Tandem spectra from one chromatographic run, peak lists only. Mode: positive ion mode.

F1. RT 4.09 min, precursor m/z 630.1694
Mz 301.0726 Int 99.2
Mz 303.0867 Int 96.4
Mz 323.0497 Int 26.1
Mz 331.1017 Int 100.0
Mz 483.1188 Int 34.6
Mz 484.1007 Int 22.1

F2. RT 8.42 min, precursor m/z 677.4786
Mz 677.3755 Int 5.2
Mz 677.4822 Int 100.0

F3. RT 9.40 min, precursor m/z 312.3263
Mz 88.0748 Int 11.9
Mz 312.3261 Int 100.0

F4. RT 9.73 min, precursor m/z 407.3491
Mz 86.0963 Int 4.9
Mz 124.9980 Int 13.4
Mz 184.0735 Int 100.0
Mz 185.0763 Int 8.6
Mz 264.2695 Int 57.1
Mz 265.2735 Int 5.7

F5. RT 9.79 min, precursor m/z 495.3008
Mz 494.5654 Int 50.7
Mz 495.3004 Int 100.0
Mz 495.5676 Int 19.4

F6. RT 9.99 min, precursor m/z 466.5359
Mz 184.0695 Int 7.3
Mz 242.2844 Int 5.6
Mz 464.5182 Int 10.9
Mz 466.5359 Int 100.0

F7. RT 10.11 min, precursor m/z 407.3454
Mz 86.0951 Int 4.6
Mz 124.9990 Int 18.0
Mz 184.0396 Int 6.7
Mz 184.0726 Int 100.0
Mz 185.0765 Int 6.9
Mz 264.1967 Int 4.7
Mz 264.2686 Int 65.0
Mz 265.2690 Int 10.2
Mz 276.1119 Int 3.3

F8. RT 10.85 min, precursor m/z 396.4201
Mz 115.9611 Int 5.5
Mz 172.1694 Int 15.1
Mz 184.0745 Int 9.5
Mz 284.2942 Int 5.5
Mz 285.3009 Int 4.9
Mz 396.4213 Int 100.0

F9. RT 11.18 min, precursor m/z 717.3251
Mz 327.2542 Int 5.8
Mz 349.2371 Int 3.5
Mz 383.3163 Int 13.0
Mz 405.2980 Int 10.9
Mz 549.4129 Int 100.0
Mz 550.4150 Int 31.4
Mz 551.4175 Int 6.4

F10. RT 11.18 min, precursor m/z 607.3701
Mz 80.9473 Int 20.2
Mz 82.9454 Int 7.3
Mz 327.2487 Int 10.1
Mz 383.3180 Int 12.7
Mz 405.2954 Int 11.3
Mz 549.4124 Int 100.0
Mz 550.4150 Int 31.7
Mz 551.4236 Int 5.5
Mz 605.4252 Int 8.3

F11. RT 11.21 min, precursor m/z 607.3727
Mz 80.9468 Int 31.2
Mz 82.9433 Int 8.9
Mz 327.2495 Int 8.5
Mz 349.2336 Int 5.6
Mz 377.2664 Int 5.2
Mz 405.2982 Int 8.1
Mz 411.3485 Int 6.5
Mz 549.3518 Int 4.8
Mz 549.4147 Int 100.0
Mz 550.4141 Int 36.8
Mz 605.4216 Int 8.3

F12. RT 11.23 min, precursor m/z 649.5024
Mz 95.0840 Int 1.8
Mz 153.1271 Int 2.0
Mz 183.1712 Int 4.0
Mz 184.1742 Int 1.4
Mz 211.1279 Int 5.7
Mz 427.3453 Int 10.6
Mz 439.3788 Int 6.2
Mz 440.3826 Int 3.2
Mz 449.3271 Int 18.1
Mz 450.3294 Int 3.6
Mz 451.3271 Int 1.4
Mz 461.3623 Int 4.5
Mz 608.4172 Int 3.1
Mz 647.4242 Int 1.7
Mz 647.4885 Int 10.0
Mz 647.7714 Int 1.7
Mz 649.5031 Int 100.0

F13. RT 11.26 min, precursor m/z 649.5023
Mz 109.1011 Int 2.1
Mz 183.1720 Int 5.5
Mz 211.1317 Int 5.1
Mz 427.3401 Int 12.6
Mz 428.3456 Int 2.1
Mz 439.3778 Int 7.2
Mz 440.3809 Int 2.0
Mz 447.2983 Int 2.3
Mz 449.3250 Int 17.5
Mz 450.3324 Int 4.3
Mz 461.3577 Int 6.8
Mz 647.3852 Int 2.2
Mz 647.4860 Int 8.6
Mz 647.7573 Int 3.1
Mz 649.5021 Int 100.0

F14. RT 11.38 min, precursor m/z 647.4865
Mz 209.1135 Int 23.3
Mz 211.2089 Int 11.0
Mz 399.3125 Int 11.3
Mz 421.2957 Int 24.7
Mz 425.3251 Int 14.0
Mz 439.3764 Int 11.0
Mz 447.3048 Int 25.7
Mz 449.3243 Int 12.4
Mz 467.4086 Int 37.6
Mz 489.3913 Int 14.0
Mz 645.5034 Int 14.5
Mz 647.4859 Int 100.0

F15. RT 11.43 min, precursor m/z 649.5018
Mz 237.1444 Int 5.9
Mz 264.2697 Int 8.6
Mz 265.1743 Int 13.0
Mz 266.1850 Int 5.5
Mz 282.2831 Int 6.7
Mz 383.3217 Int 10.5
Mz 419.2829 Int 7.7
Mz 421.2896 Int 6.8
Mz 467.4218 Int 5.1
Mz 489.3855 Int 7.2
Mz 503.3765 Int 6.8
Mz 646.5602 Int 5.1
Mz 647.4255 Int 61.7
Mz 647.4863 Int 100.0
Mz 647.7563 Int 42.9
Mz 649.5018 Int 41.7

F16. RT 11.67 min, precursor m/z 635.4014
Mz 80.9468 Int 23.6
Mz 82.9437 Int 7.7
Mz 383.3251 Int 8.7
Mz 405.2977 Int 4.7
Mz 411.3453 Int 7.4
Mz 412.3573 Int 5.1
Mz 433.3330 Int 9.1
Mz 577.4443 Int 100.0
Mz 578.4516 Int 29.8
Mz 579.4531 Int 5.3
Mz 633.4589 Int 5.9

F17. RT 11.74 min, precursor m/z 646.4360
Mz 183.1743 Int 6.2
Mz 355.2837 Int 16.1
Mz 356.2871 Int 5.9
Mz 377.2609 Int 8.6
Mz 439.3769 Int 6.2
Mz 461.3634 Int 3.1
Mz 577.3701 Int 5.5
Mz 577.4420 Int 100.0
Mz 578.4464 Int 39.1
Mz 579.4503 Int 7.4

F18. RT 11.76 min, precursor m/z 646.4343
Mz 183.1654 Int 5.1
Mz 299.2142 Int 6.0
Mz 355.2830 Int 9.9
Mz 577.4426 Int 100.0
Mz 578.4480 Int 20.2
Mz 579.4564 Int 9.3

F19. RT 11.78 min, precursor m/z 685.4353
Mz 685.4360 Int 100.0

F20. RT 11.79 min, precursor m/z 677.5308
Mz 183.1747 Int 2.9
Mz 211.1328 Int 6.3
Mz 427.3407 Int 5.7
Mz 439.2060 Int 6.1
Mz 449.3239 Int 8.0
Mz 450.3226 Int 3.0
Mz 467.4128 Int 7.4
Mz 477.3567 Int 9.5
Mz 478.3583 Int 2.9
Mz 489.3954 Int 3.8
Mz 490.4051 Int 1.9
Mz 495.2099 Int 3.4
Mz 495.2667 Int 24.7
Mz 496.2686 Int 4.8
Mz 551.3281 Int 34.5
Mz 552.3317 Int 7.4
Mz 607.3898 Int 32.8
Mz 608.3917 Int 6.5
Mz 663.4550 Int 22.5
Mz 664.4580 Int 5.9
Mz 675.5153 Int 6.0
Mz 677.5345 Int 100.0

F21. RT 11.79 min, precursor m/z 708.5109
Mz 439.2060 Int 5.4
Mz 495.2650 Int 67.1
Mz 496.2683 Int 23.0
Mz 497.2705 Int 8.3
Mz 551.2661 Int 7.8
Mz 551.3294 Int 86.5
Mz 552.3311 Int 39.2
Mz 553.3311 Int 7.4
Mz 607.3922 Int 100.0
Mz 608.3980 Int 48.6
Mz 609.4020 Int 12.5
Mz 610.3920 Int 3.8
Mz 663.4565 Int 91.3
Mz 664.4553 Int 48.2
Mz 665.4714 Int 8.8
Mz 687.4653 Int 3.5
Mz 705.7926 Int 5.7
Mz 708.5054 Int 5.2

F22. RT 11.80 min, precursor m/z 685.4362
Mz 685.4362 Int 100.0

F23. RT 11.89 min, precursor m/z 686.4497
Mz 394.2354 Int 4.1
Mz 423.2649 Int 5.3
Mz 533.3282 Int 4.2
Mz 649.4150 Int 3.6
Mz 671.1144 Int 3.7
Mz 683.4453 Int 5.9
Mz 686.4520 Int 100.0

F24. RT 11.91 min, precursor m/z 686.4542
Mz 670.7792 Int 12.5
Mz 671.4537 Int 5.7
Mz 683.4352 Int 5.4
Mz 686.4500 Int 100.0

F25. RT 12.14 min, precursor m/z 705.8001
Mz 641.5033 Int 6.3
Mz 690.1426 Int 4.4
Mz 690.4676 Int 6.8
Mz 690.7936 Int 4.5
Mz 691.1255 Int 4.9
Mz 705.7976 Int 100.0

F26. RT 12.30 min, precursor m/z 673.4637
Mz 90.9761 Int 4.0
Mz 383.3168 Int 10.3
Mz 405.2973 Int 8.0
Mz 411.3489 Int 4.0
Mz 439.3700 Int 5.7
Mz 440.3841 Int 3.9
Mz 461.3564 Int 6.6
Mz 462.3632 Int 3.0
Mz 605.4760 Int 100.0
Mz 606.4785 Int 47.0
Mz 607.4827 Int 9.2

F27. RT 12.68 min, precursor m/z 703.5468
Mz 265.1780 Int 14.2
Mz 266.1811 Int 5.7
Mz 293.2051 Int 6.2
Mz 311.2171 Int 8.2
Mz 439.3714 Int 7.5
Mz 461.3624 Int 8.3
Mz 503.3725 Int 17.1
Mz 504.3848 Int 8.3
Mz 531.4064 Int 4.7
Mz 703.5468 Int 100.0

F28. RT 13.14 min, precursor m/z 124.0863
Mz 83.0607 Int 17.7
Mz 107.0618 Int 12.3
Mz 122.0934 Int 2.9
Mz 124.0861 Int 100.0

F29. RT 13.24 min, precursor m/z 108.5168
Mz 57.9354 Int 43.6
Mz 72.9359 Int 47.5
Mz 87.0025 Int 30.1
Mz 90.9462 Int 64.5
Mz 96.0091 Int 34.0
Mz 97.0086 Int 68.4
Mz 99.9475 Int 100.0
Mz 100.9433 Int 26.4
Mz 101.9456 Int 17.8

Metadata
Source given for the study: food metagenome
Instrument: maXis
Method: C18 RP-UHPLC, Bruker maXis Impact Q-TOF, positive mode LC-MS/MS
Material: food and beverage
Extract: ethanol
Study: Global Foodomics dataset 3500
Keywords: food
Accession: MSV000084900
